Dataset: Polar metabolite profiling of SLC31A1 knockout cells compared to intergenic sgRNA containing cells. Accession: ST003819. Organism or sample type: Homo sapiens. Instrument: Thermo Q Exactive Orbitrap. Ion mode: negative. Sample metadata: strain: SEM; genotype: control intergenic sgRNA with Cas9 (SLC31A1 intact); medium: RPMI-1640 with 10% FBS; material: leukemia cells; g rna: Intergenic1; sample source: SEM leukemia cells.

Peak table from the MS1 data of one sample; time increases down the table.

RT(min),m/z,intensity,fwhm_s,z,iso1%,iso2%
8.94,327.029,3.0e5,13,-,-,-
8.94,125.002,2.4e5,13,-,-,-
8.94,198.060,2.1e5,38,-,-,-
8.96,234.062,1.6e6,11,-,-,-
8.96,152.035,1.4e6,11,-,-,-
8.96,422.143,7.3e5,9,-,-,-
8.96,220.083,4.7e5,15,-,-,-
8.96,421.011,4.5e5,17,-,-,-
8.96,108.045,4.3e5,7,-,-,-
8.96,321.093,2.9e5,8,-,-,-
8.96,161.046,2.7e5,13,-,-,-
8.96,368.089,2.7e5,6,-,-,-
8.96,276.072,2.4e5,25,-,-,-
8.98,343.034,2.2e6,17,1,15,-
8.98,165.052,1.1e6,11,-,-,-
8.98,88.040,1.1e6,13,-,-,-
8.98,664.119,6.0e5,10,-,-,-
8.98,431.104,4.2e5,11,-,-,-
8.98,301.077,3.4e5,16,-,-,-
8.98,171.139,2.6e5,16,-,-,-
8.98,135.056,1.9e5,21,-,-,-
9.00,272.089,1.5e6,29,1,13,-
9.00,85.029,1.3e6,9,-,-,-
9.00,329.073,1.0e6,18,-,-,-
9.00,369.085,9.7e5,13,-,-,-
9.00,397.079,7.2e5,14,-,-,-
9.00,92.047,4.4e5,10,-,-,-
9.02,353.070,2.2e6,13,-,-,-
9.02,187.022,6.9e5,9,-,-,-
9.02,357.067,6.7e5,15,-,-,-
9.02,101.004,4.4e5,14,-,-,-
9.02,521.081,4.4e5,6,-,-,-
9.02,333.068,3.8e5,33,-,-,-
9.02,483.116,2.4e5,13,-,-,-
9.02,115.076,2.2e5,40,-,-,-
9.02,298.039,2.0e5,11,-,-,-
9.04,99.009,1.2e6,14,-,-,-
9.04,152.989,8.0e5,138,-,-,-
9.04,325.023,6.7e5,13,-,-,-
9.04,396.025,5.2e5,13,-,-,-
